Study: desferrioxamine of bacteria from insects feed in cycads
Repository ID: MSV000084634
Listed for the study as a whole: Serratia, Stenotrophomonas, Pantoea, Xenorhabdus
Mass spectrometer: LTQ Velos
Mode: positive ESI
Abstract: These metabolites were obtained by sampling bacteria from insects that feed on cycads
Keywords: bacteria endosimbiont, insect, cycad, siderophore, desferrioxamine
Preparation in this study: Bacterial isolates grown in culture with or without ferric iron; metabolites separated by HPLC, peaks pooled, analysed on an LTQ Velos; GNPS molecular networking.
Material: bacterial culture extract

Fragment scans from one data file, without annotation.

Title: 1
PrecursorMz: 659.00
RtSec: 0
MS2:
	344.1024/1000
	491.0723/896
	542.0483/172
	226.9900/143
	641.1133/133
	316.1002/109
	588.0892/47
	544.0648/46
	229.0068/43
	198.9740/39
	374.0840/39
	245.0222/36
	489.0800/35
	358.1136/29
	326.1024/23
	413.1028/21

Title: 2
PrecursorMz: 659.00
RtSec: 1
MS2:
	344.1006/1000
	491.0704/893
	542.0461/172
	226.9897/143
	641.1110/132
	316.0991/109
	588.0859/47
	544.0621/46
	229.0054/43
	198.9733/39
	374.0873/39
	245.0208/36
	489.0772/35
	358.1114/29
	326.0993/23
	413.1011/21

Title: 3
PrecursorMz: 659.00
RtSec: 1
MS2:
	344.1010/1000
	491.0711/893
	542.0469/172
	226.9905/143
	641.1102/132
	316.1021/110
	588.0875/47
	544.0616/47
	229.0052/43
	198.9735/39
	374.0813/39
	245.0224/37
	489.0761/36
	358.1115/29
	326.0987/23
	413.1057/21

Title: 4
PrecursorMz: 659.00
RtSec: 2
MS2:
	344.1020/1000
	491.0722/892
	542.0477/172
	226.9909/144
	641.1119/132
	316.1032/109
	588.0858/47
	544.0621/46
	229.0049/43
	198.9751/39
	374.0839/39
	245.0225/36
	489.0771/35
	358.1206/29
	326.1003/24
	413.1069/21

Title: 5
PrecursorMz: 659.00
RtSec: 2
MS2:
	344.1006/1000
	491.0704/891
	542.0444/171
	226.9898/144
	641.1074/132
	316.0989/109
	588.0869/47
	544.0599/46
	229.0045/43
	198.9724/39
	374.0825/39
	245.0204/36
	489.0807/35
	358.1205/29
	326.0982/24
	413.1005/21

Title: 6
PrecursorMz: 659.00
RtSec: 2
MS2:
	344.1002/1000
	491.0702/891
	542.0427/171
	226.9899/143
	641.1085/132
	316.0986/109
	588.0869/47
	544.0594/46
	229.0024/43
	198.9722/39
	374.0813/39
	245.0207/36
	489.0765/34
	358.1180/29
	326.0986/24
	413.0989/21

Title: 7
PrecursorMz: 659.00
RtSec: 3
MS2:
	344.0996/1000
	491.0687/889
	542.0425/170
	226.9901/143
	641.1075/132
	316.0970/110
	588.0864/47
	544.0584/46
	229.0029/43
	374.0813/39
	198.9720/39
	245.0219/36
	489.0706/35
	358.0976/28
	326.0984/23
	413.0963/21

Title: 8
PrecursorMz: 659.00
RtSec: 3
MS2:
	344.1018/1000
	491.0694/888
	542.0439/170
	226.9904/143
	641.1088/131
	316.0976/110
	588.0887/46
	544.0602/45
	229.0029/44
	374.0814/39
	198.9731/39
	245.0225/36
	489.0764/35
	358.0986/28
	326.0990/23
	413.0977/21

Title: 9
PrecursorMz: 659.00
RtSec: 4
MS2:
	344.1011/1000
	491.0676/887
	542.0416/170
	226.9897/143
	641.1081/131
	316.0963/110
	588.0908/46
	544.0589/46
	229.0031/44
	198.9727/39
	374.0878/39
	245.0216/36
	489.0744/35
	358.1139/29
	326.0977/23
	413.1008/21

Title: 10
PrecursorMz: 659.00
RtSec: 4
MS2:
	344.1027/1000
	491.0703/889
	542.0453/172
	226.9917/143
	641.1121/131
	316.1008/110
	588.0930/46
	544.0634/46
	229.0036/44
	198.9740/39
	374.0822/39
	245.0225/36
	489.0793/35
	358.1005/28
	326.1005/23
	413.1034/21

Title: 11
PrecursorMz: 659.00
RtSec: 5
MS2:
	344.1032/1000
	491.0695/888
	542.0439/172
	226.9921/143
	641.1117/132
	316.1006/110
	544.0617/46
	588.0924/46
	229.0050/43
	198.9728/39
	374.0811/39
	245.0221/36
	489.0795/35
	358.1156/28
	326.1016/23
	413.1033/21

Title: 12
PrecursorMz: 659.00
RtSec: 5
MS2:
	344.1036/1000
	491.0694/888
	542.0452/173
	226.9924/143
	641.1115/132
	316.1011/111
	544.0623/47
	588.0917/46
	229.0060/43
	198.9737/39
	374.0808/39
	245.0220/36
	489.0794/36
	358.1155/28
	326.1011/23
	413.1020/21

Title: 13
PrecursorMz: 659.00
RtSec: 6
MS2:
	344.1038/1000
	491.0690/888
	542.0454/172
	226.9916/143
	641.1112/132
	316.0989/111
	544.0635/47
	588.0922/46
	229.0068/44
	198.9746/39
	374.0810/39
	245.0225/36
	489.0807/36
	358.1160/28
	326.1019/23
	413.1001/21

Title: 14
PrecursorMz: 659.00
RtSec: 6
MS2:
	344.1046/1000
	491.0690/889
	542.0465/172
	226.9922/142
	641.1119/132
	316.0997/111
	544.0628/47
	588.0873/46
	229.0062/44
	198.9742/39
	374.0799/39
	245.0219/37
	489.0827/36
	358.1163/29
	326.1021/23
	413.1011/21

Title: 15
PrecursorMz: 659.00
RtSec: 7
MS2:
	344.1052/1000
	491.0706/893
	542.0481/172
	226.9933/142
	641.1133/132
	316.0975/111
	544.0646/47
	588.0903/46
	229.0068/44
	198.9746/39
	374.0815/39
	245.0234/37
	489.0848/36
	358.1151/29
	326.1021/23
	413.1020/21

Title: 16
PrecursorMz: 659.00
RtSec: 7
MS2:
	344.1046/1000
	491.0695/893
	542.0469/172
	226.9940/142
	641.1144/133
	316.1009/110
	544.0606/47
	588.0912/46
	229.0075/44
	198.9724/39
	374.0798/39
	245.0224/37
	489.0846/37
	358.1163/29
	326.1005/23
	413.1016/21

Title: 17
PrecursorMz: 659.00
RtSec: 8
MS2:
	344.1033/1000
	491.0686/892
	542.0459/172
	226.9934/142
	641.1133/133
	316.0966/111
	544.0612/46
	588.0895/46
	229.0067/44
	198.9728/39
	374.0800/39
	489.0799/37
	245.0220/37
	358.1147/29
	326.0959/23
	413.1014/21

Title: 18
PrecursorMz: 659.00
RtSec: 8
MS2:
	344.1029/1000
	491.0682/890
	542.0449/172
	226.9928/142
	641.1124/132
	316.0968/111
	544.0636/46
	588.0890/46
	229.0063/44
	198.9725/39
	374.0799/38
	245.0215/37
	489.0521/35
	358.1141/28
	326.0957/23
	413.1010/21

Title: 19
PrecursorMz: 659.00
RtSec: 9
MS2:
	344.1040/1000
	491.0696/893
	542.0458/172
	226.9937/142
	641.1127/133
	316.0980/111
	544.0635/46
	588.0905/46
	229.0069/44
	198.9725/39
	374.0811/38
	245.0229/37
	489.0537/35
	358.1136/29
	326.0967/23
	413.1009/21

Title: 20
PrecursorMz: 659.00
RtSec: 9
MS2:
	344.1032/1000
	491.0694/892
	542.0461/172
	226.9934/142
	641.1121/132
	316.0983/110
	544.0597/46
	588.0892/46
	229.0061/44
	198.9729/39
	374.0811/38
	245.0225/37
	489.0811/36
	358.0996/28
	326.0969/23
	413.1024/21

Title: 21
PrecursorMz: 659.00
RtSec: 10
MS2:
	344.1016/1000
	491.0691/889
	542.0460/171
	226.9915/142
	641.1111/132
	316.0969/110
	544.0605/46
	588.0887/46
	229.0061/44
	198.9731/39
	374.0806/38
	245.0230/37
	489.0800/36
	358.1134/29
	326.0959/23
	413.1028/21

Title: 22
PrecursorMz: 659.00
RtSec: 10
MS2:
	344.1024/1000
	491.0692/889
	542.0464/171
	226.9930/143
	641.1114/132
	316.0929/109
	588.0887/46
	544.0607/46
	229.0055/44
	198.9740/39
	374.0802/39
	245.0230/37
	489.0809/36
	358.1132/28
	326.0951/23
	413.1042/21

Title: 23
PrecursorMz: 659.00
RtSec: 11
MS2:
	344.1039/1000
	491.0702/890
	542.0472/170
	226.9945/142
	641.1119/132
	316.1009/109
	544.0601/47
	588.0887/47
	229.0055/44
	198.9756/39
	374.0808/38
	245.0245/37
	489.0800/36
	358.1151/28
	326.0984/23
	413.1040/21

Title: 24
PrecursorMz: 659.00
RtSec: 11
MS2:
	344.1040/1000
	491.0703/889
	542.0466/170
	226.9939/143
	641.1114/131
	316.1020/109
	544.0590/47
	588.0883/46
	229.0074/44
	198.9754/39
	374.0794/38
	245.0227/37
	489.0805/36
	358.1149/28
	326.0950/23
	413.1043/21

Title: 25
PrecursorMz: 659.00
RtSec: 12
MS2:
	344.1048/1000
	491.0698/890
	542.0474/171
	226.9943/143
	641.1117/131
	316.1015/109
	544.0606/47
	588.0966/46
	229.0087/43
	198.9751/39
	374.0805/39
	245.0242/37
	489.0804/36
	358.1165/29
	326.0959/23
	413.1039/21

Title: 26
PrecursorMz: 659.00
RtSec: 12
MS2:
	344.1053/1000
	491.0709/890
	542.0487/171
	226.9932/143
	641.1121/131
	316.1023/109
	544.0645/47
	588.0927/46
	229.0098/43
	198.9752/39
	374.0823/39
	245.0251/37
	489.0813/36
	358.1176/29
	326.0968/23
	413.1043/21

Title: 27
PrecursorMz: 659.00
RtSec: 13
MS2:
	344.1040/1000
	491.0687/889
	542.0461/171
	226.9914/143
	641.1101/131
	316.1005/109
	544.0615/47
	588.0887/46
	229.0090/43
	198.9713/40
	374.0793/39
	245.0235/37
	489.0786/36
	358.1147/29
	326.0998/23
	413.1027/21

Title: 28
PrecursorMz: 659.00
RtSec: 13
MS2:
	344.1038/1000
	491.0679/889
	542.0461/171
	226.9917/144
	641.1095/132
	316.0975/109
	544.0587/47
	588.0877/47
	229.0083/43
	198.9718/39
	374.0780/39
	245.0221/37
	489.0800/36
	358.1141/29
	326.0983/23
	413.1016/21
